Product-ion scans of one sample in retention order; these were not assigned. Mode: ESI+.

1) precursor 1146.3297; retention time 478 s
	221.0845 1%
	223.0643 1%
	266.9995 1%
	281.0521 5%
	297.0833 1%
	341.0193 5%
	355.0715 18%
	371.1026 20%
	415.0379 1%
	429.0903 17%
	445.1216 16%
	503.1093 7%
	519.1404 4%
	577.1249 2%
	651.1468 1%
	741.1975 1%
	873.2040 1%
	889.2308 1%
	1095.2598 2%
	1111.2961 22%
	1142.6670 1%
	1146.3298 100%

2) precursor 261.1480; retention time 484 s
	98.9747 100%
	99.9743 14%
	140.0026 23%
	140.9992 51%
	159.0058 27%
	159.0274 18%
	160.0382 18%
	201.0332 20%
	201.0572 20%
	226.1911 22%
	242.9764 7%

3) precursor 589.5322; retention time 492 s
	59.0613 20%
	311.2242 3%
	311.2469 2%
	311.2628 2%
	589.5386 100%

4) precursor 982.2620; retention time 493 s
	223.0636 1%
	266.9971 1%
	281.0502 3%
	297.0806 1%
	341.0163 3%
	355.0700 11%
	371.1011 14%
	429.0885 6%
	445.1199 9%
	503.1124 2%
	519.1387 2%
	593.1690 1%
	595.1376 1%
	982.2617 100%

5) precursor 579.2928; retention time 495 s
	301.1413 100%
	579.2963 22%

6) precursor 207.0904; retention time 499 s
	62.9808 5%
	80.9486 15%
	95.0486 13%
	105.9538 14%
	121.9788 33%
	124.9362 45%
	150.0262 32%
	151.0271 100%
	164.9612 43%
	165.9627 68%
	172.0999 9%
	207.0944 65%

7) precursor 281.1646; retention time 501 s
	65.0411 1%
	93.0333 1%
	121.0284 3%
	122.0314 4%
	123.0329 3%
	149.0225 62%
	150.0260 81%
	151.0280 100%
	205.0866 5%
	206.0880 8%
	207.0912 21%
	281.1659 28%

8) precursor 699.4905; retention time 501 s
	120.9647 1%
	579.5363 14%
	601.5170 19%
	697.2690 1%
	699.4916 100%

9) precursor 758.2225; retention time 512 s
	147.0650 1%
	207.0317 1%
	221.0841 3%
	266.9996 1%
	281.0514 13%
	295.1034 1%
	326.9666 1%
	341.0187 6%
	355.0710 4%
	415.0376 4%
	429.0890 8%
	503.1088 11%
	741.1959 1%
	755.8063 1%
	758.2245 100%

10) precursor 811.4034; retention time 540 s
	693.3796 1%
	709.3850 28%
	751.4810 1%
	793.0355 1%
	811.4074 100%

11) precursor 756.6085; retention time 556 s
	337.2416 15%
	355.2587 1%
	397.2895 2%
	416.3186 1%
	696.5859 29%
	697.5974 1%
	754.1887 1%
	756.6092 100%

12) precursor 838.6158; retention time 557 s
	382.3431 1%
	419.2421 8%
	498.3094 1%
	521.2518 1%
	521.2748 2%
	549.2924 1%
	551.5232 1%
	565.4956 2%
	680.6036 1%
	680.6288 3%
	696.5953 1%
	761.5037 24%
	773.5484 20%
	778.5916 57%
	778.6732 1%
	779.4808 1%
	791.5193 2%
	791.5557 14%
	803.5882 2%
	821.6190 2%
	821.6655 1%
	838.6248 100%

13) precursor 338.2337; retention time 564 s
	59.0627 100%
	60.0651 16%
	60.0826 18%
	88.1130 4%
	111.1158 1%
	128.1034 1%
	149.0215 7%
	158.0152 1%
	205.0930 2%
	256.2665 2%
	277.9617 2%
	278.9082 2%
	279.0775 2%
	279.1578 6%
	280.0944 4%
	293.1967 1%
	296.3036 1%
	303.3190 2%
	321.2375 2%
	321.2722 2%
	321.3137 7%

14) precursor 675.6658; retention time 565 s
	360.3520 12%
	397.2972 1%
	640.6300 100%
	658.6419 2%
	675.6664 13%

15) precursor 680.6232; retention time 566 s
	439.2017 2%
	495.2672 9%
	551.3304 12%
	607.3939 18%
	663.4561 68%
	680.6238 100%

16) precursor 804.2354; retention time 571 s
	207.0314 6%
	223.0643 8%
	266.9996 6%
	281.0525 18%
	297.0838 12%
	341.0182 14%
	355.0726 44%
	371.1024 47%
	413.2651 100%
	414.2715 86%
	429.0942 21%
	445.1161 19%
	499.6848 31%
	500.6859 31%
	501.6985 19%
	611.8636 7%
	611.8892 20%
	612.8828 14%
	743.8497 4%
	744.4457 10%
	744.4752 16%
	804.2379 75%

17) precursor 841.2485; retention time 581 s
	207.0296 4%
	221.0832 3%
	223.0624 11%
	266.9991 8%
	281.0516 26%
	297.0849 10%
	341.0198 18%
	355.0703 60%
	371.1018 60%
	415.0374 2%
	429.0877 26%
	445.1187 23%
	503.1086 9%
	519.1378 3%
	577.1432 3%
	721.4809 2%
	737.4449 7%
	764.5150 7%
	776.5380 3%
	781.4797 2%
	794.5650 4%
	841.2454 100%

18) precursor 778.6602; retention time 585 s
	193.0163 3%
	209.0114 2%
	221.0466 14%
	237.0428 4%
	461.2906 4%
	473.3309 24%
	479.3038 1%
	489.3240 3%
	491.3393 6%
	507.3385 1%
	507.4383 3%
	521.4572 1%
	535.4741 1%
	579.5347 2%
	701.5729 1%
	713.5757 4%
	725.6077 8%
	731.5802 4%
	743.6234 92%
	760.6583 3%
	761.6369 15%
	778.6627 100%

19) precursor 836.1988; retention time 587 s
	443.2671 1%
	530.7343 2%
	531.7402 17%
	531.7697 1%
	532.1909 1%
	532.7465 19%
	533.7521 9%
	534.7536 1%
	610.8688 2%
	610.9109 1%
	611.8801 11%
	612.8878 9%
	613.8491 1%
	613.8864 2%
	613.9099 1%
	653.9225 1%
	716.4633 2%
	775.8995 1%
	776.4598 1%
	819.4069 1%
	833.5027 1%
	836.2010 100%

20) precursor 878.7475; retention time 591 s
	221.0841 8%
	223.0655 20%
	266.9995 19%
	281.0529 44%
	282.0500 9%
	297.0845 18%
	341.0180 29%
	342.0175 15%
	355.0697 96%
	356.0682 32%
	371.1026 100%
	372.1024 24%
	429.0884 45%
	430.0852 16%
	445.1226 43%
	446.1199 14%
	503.1187 12%
	504.1100 11%
	818.6652 8%
	818.8396 7%
	818.9421 7%
	843.6984 9%

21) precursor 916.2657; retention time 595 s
	207.0314 2%
	223.0628 5%
	266.9993 5%
	281.0513 13%
	282.0533 3%
	297.0832 5%
	341.0184 11%
	342.0195 3%
	355.0705 36%
	356.0714 11%
	357.0696 5%
	371.1006 38%
	372.1032 11%
	373.1010 5%
	429.0903 16%
	430.0916 6%
	431.0870 3%
	445.1206 16%
	446.1237 6%
	447.1215 3%
	503.1096 4%
	916.2678 100%

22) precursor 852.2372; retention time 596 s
	546.7511 1%
	546.7704 1%
	547.7689 21%
	548.7743 19%
	549.7803 10%
	609.8573 1%
	610.8758 1%
	611.8809 15%
	612.8881 9%
	613.8674 1%
	613.8963 2%
	791.9937 1%
	792.1903 1%
	801.6472 1%
	817.6602 1%
	817.6829 1%
	817.7134 1%
	819.6299 1%
	835.6870 1%
	852.2326 100%

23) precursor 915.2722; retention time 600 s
	73.0496 1%
	207.0308 1%
	221.0845 1%
	223.0624 6%
	248.9884 1%
	266.9958 5%
	281.0497 14%
	297.0804 7%
	341.0178 12%
	355.0697 45%
	356.0665 1%
	371.1026 43%
	372.0976 1%
	415.0330 2%
	429.0918 19%
	445.1198 19%
	503.1072 5%
	519.1326 2%
	830.4948 3%
	855.3584 7%
	855.4789 1%
	915.2640 100%

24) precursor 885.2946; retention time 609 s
	579.8218 2%
	580.8292 35%
	581.8351 21%
	582.8384 2%
	611.8805 1%
	612.8870 19%
	613.8937 9%
	614.8967 1%
	882.4698 1%
	885.2924 100%

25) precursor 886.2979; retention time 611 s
	580.8304 4%
	581.8372 48%
	582.8364 5%
	612.8871 2%
	613.8933 27%
	614.8968 2%
	883.4706 1%
	886.2981 100%

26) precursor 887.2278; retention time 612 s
	580.8359 4%
	581.8370 51%
	582.8410 100%
	583.8450 6%
	612.8902 3%
	613.8916 25%
	614.8966 58%
	615.8972 2%
	884.4984 2%
	887.2170 71%

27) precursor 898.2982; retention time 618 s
	592.8434 1%
	593.8379 12%
	594.8450 13%
	595.8490 10%
	596.8574 5%
	597.8655 3%
	608.8617 1%
	609.8670 7%
	610.8717 8%
	611.8768 5%
	612.8879 2%
	895.4423 1%
	898.3031 100%

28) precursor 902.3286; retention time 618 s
	596.8599 3%
	597.8655 44%
	598.8680 4%
	612.8859 2%
	613.8932 25%
	614.8999 2%
	902.3269 100%

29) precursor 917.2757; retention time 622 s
	610.8785 1%
	610.9334 2%
	611.8819 20%
	612.8866 100%
	613.8932 75%
	614.8978 14%
	615.9002 1%
	914.4225 4%

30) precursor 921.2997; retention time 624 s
	611.8809 1%
	612.8870 1%
	613.8933 4%
	614.8969 13%
	615.8997 20%
	616.9027 19%
	617.9048 1%
	632.8535 1%
	633.8589 1%
	918.3588 1%
	921.3063 100%

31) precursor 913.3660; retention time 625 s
	607.8562 10%
	608.8615 88%
	609.8684 100%
	610.8745 88%
	611.8807 64%
	612.8874 41%
	613.8936 19%
	614.8965 2%
	910.4083 3%

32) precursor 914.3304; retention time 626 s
	607.8582 1%
	608.8610 7%
	609.8674 49%
	610.8738 53%
	611.8794 44%
	612.8859 29%
	613.8926 14%
	614.8974 2%
	911.4102 2%
	914.3282 100%

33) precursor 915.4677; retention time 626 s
	608.8602 1%
	609.8676 17%
	610.8725 95%
	611.8788 100%
	612.8849 77%
	613.8922 38%
	614.8940 6%
	912.4100 3%

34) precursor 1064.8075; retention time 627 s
	266.9971 5%
	341.0141 9%
	355.0598 10%
	355.0735 18%
	371.1019 18%
	372.0955 9%
	373.0875 3%
	429.0950 13%
	445.1124 8%
	445.1351 12%
	446.1133 8%
	920.2862 14%
	921.2914 8%
	922.2942 37%
	922.3295 20%
	923.3189 4%
	980.2610 4%
	999.8101 11%
	1029.8562 21%
	1029.8923 7%
	1047.7969 6%
	1064.8120 100%

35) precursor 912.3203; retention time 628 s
	606.8504 1%
	607.8552 15%
	608.8600 18%
	609.8668 17%
	610.8693 12%
	611.8802 8%
	612.8882 5%
	613.8912 2%
	912.3184 100%

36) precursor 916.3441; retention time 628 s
	610.8732 4%
	611.8803 38%
	612.8868 36%
	613.8926 14%
	614.8947 2%
	913.4191 1%
	916.3414 100%

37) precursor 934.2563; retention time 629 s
	612.8857 4%
	613.8920 49%
	614.8945 5%
	628.9143 7%
	629.9202 100%
	630.9257 8%

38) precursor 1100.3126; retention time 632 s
	207.0306 1%
	223.0623 1%
	266.9949 2%
	281.0482 5%
	297.0855 2%
	341.0201 6%
	355.0724 21%
	371.1031 22%
	429.0924 10%
	445.1206 14%
	503.1095 3%
	1040.2906 1%
	1100.3132 100%

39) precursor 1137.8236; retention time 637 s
	266.9967 3%
	281.0507 5%
	282.0544 2%
	297.0839 2%
	341.0170 6%
	355.0693 19%
	356.0679 3%
	371.1009 20%
	372.1040 4%
	429.0880 12%
	430.0945 3%
	445.1219 11%
	446.1157 3%
	503.1145 4%
	504.1161 2%
	519.1354 2%
	1059.7871 2%
	1059.8274 2%
	1077.6503 2%
	1119.7552 2%
	1134.1858 2%
	1137.8290 100%

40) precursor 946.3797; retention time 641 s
	609.8729 5%
	610.8726 6%
	611.8828 4%
	611.9080 1%
	612.8826 2%
	612.9066 1%
	613.8973 2%
	640.9252 1%
	641.9291 11%
	642.9324 12%
	643.9348 10%
	644.9418 4%
	645.9429 2%
	646.9610 1%
	886.2473 1%
	886.7592 1%
	943.4133 1%
	946.3860 100%

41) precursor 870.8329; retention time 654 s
	253.2535 1%
	579.5291 1%
	579.5515 1%
	580.5336 13%
	581.5431 28%
	581.6843 1%
	582.5446 43%
	583.5468 26%
	870.8329 100%

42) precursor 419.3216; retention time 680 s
	57.0726 6%
	71.0867 15%
	85.1023 15%
	127.1465 23%
	141.0095 8%
	149.0231 100%
	167.0325 11%
	263.0565 6%
	268.9977 10%
	275.1697 22%
	292.9944 13%
	293.1754 22%
	301.1413 64%
	314.9254 5%
	314.9429 5%
	340.9436 7%
	358.9153 8%
	360.9691 6%
	374.9961 11%
	384.3109 5%
	384.3296 5%
	402.3474 16%

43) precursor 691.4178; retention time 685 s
	301.1418 30%
	413.2676 100%
	691.4188 38%

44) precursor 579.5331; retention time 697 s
	301.1415 100%
	579.5356 11%

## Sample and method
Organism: Homo sapiens
Sample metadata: run type: standard; material: lipid standards; method: reversed-phase LC-MS positive mode QTOF
Study: Metabolomics Workbench ST000743 - GNPS - Metabolomics of bariatric weight loss
